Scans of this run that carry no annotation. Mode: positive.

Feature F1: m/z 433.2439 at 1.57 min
(433.2427, 100)
(430.8051, 2)
(337.1949, 4)
(336.1905, 13)
(334.1723, 2)
(289.1569, 2)
(261.1238, 2)
(239.1366, 9)
(237.1212, 2)
(235.1037, 3)
(197.1324, 3)
(159.0917, 6)
(138.0519, 9)
(84.0819, 3)

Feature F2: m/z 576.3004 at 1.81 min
(576.2936, 100)
(428.2141, 65)
(419.7187, 30)
(331.1625, 81)
(314.1705, 99)
(266.1246, 28)
(245.1286, 54)
(235.1219, 33)
(217.1296, 67)
(217.0842, 26)
(213.1247, 47)
(155.0922, 32)
(120.0795, 46)
(110.0709, 44)

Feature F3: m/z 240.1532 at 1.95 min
(240.1547, 10)
(235.1183, 27)
(234.1272, 16)
(230.1048, 7)
(229.1544, 13)
(224.1554, 6)
(223.1567, 12)
(190.1339, 7)
(178.1433, 5)
(166.0604, 16)
(145.0841, 6)
(116.0648, 8)
(110.0697, 53)
(86.0959, 100)

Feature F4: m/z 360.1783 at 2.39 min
(360.1777, 35)
(245.1167, 6)
(230.1476, 8)
(229.1438, 100)
(229.0893, 11)
(217.1243, 8)
(201.0962, 11)
(200.1296, 10)
(181.0890, 3)
(129.0950, 4)
(120.0749, 5)
(116.0655, 4)
(104.0476, 21)
(86.0924, 9)

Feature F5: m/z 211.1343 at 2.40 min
(211.1346, 100)
(183.1409, 9)
(155.1485, 4)
(155.0701, 2)
(154.0661, 16)
(153.0599, 3)
(139.1253, 1)
(138.1210, 6)
(137.0653, 1)
(127.0799, 1)
(114.0858, 5)
(98.0548, 3)
(87.0957, 1)
(86.0920, 12)

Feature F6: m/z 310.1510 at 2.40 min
(279.1010, 31)
(251.1079, 30)
(244.1547, 72)
(244.1173, 17)
(206.0880, 19)
(147.1069, 21)
(130.0431, 34)
(129.0934, 22)
(120.0753, 42)
(116.0652, 16)
(104.0472, 100)
(86.0917, 16)
(84.0770, 25)
(84.0396, 36)

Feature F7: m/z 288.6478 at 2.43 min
(252.1255, 5)
(251.1226, 38)
(224.1337, 4)
(223.1312, 39)
(178.1148, 28)
(161.0915, 4)
(138.0516, 3)
(117.0603, 4)
(116.0578, 63)
(111.0615, 6)
(110.0590, 100)
(95.0498, 3)
(86.0868, 24)
(83.0504, 4)

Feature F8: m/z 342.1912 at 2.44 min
(342.1915, 20)
(230.1255, 10)
(229.1232, 100)
(211.1145, 10)
(183.1236, 7)
(86.0843, 12)

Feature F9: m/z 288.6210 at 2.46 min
(252.1027, 7)
(251.0999, 55)
(224.1140, 5)
(223.1106, 45)
(183.1127, 3)
(178.0982, 24)
(161.0769, 5)
(138.0385, 4)
(117.0498, 5)
(116.0471, 80)
(111.0513, 5)
(110.0489, 100)
(95.0414, 3)
(86.0789, 28)

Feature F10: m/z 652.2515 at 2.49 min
(652.2516, 22)
(441.1500, 9)
(440.1489, 40)
(427.1565, 27)
(409.1860, 17)
(310.1410, 12)
(245.0733, 12)
(244.0728, 100)
(229.1017, 9)
(213.1107, 10)
(197.0828, 11)
(185.1220, 8)
(169.0945, 13)
(147.0422, 12)

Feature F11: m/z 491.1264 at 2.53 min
(344.0683, 3)
(263.0529, 9)
(246.0530, 5)
(245.0490, 35)
(235.0674, 10)
(230.0831, 10)
(229.0804, 100)
(217.0622, 5)
(213.0535, 3)
(154.0230, 6)
(136.0316, 22)
(120.0413, 8)
(86.0680, 5)

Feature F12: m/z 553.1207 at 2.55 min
(327.0840, 18)
(326.0817, 100)
(325.0616, 5)
(230.0689, 4)
(229.0663, 32)
(228.0465, 7)
(200.0624, 13)
(155.0581, 5)
(141.0479, 4)
(86.0629, 5)

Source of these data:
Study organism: Homo sapiens
MS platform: maXis
Study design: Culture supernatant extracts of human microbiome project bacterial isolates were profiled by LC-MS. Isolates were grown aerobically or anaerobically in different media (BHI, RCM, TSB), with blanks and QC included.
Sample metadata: method: C18 reverse phase, positive ESI, maXis Impact HD; setting: anaerobic; medium: tryptic soy broth; material: culture supernatant; strain: Megasphaera micronuciformis DNF00954; extract: SPE, 100% methanol elution
Dataset: HMP cultures full set
Accession: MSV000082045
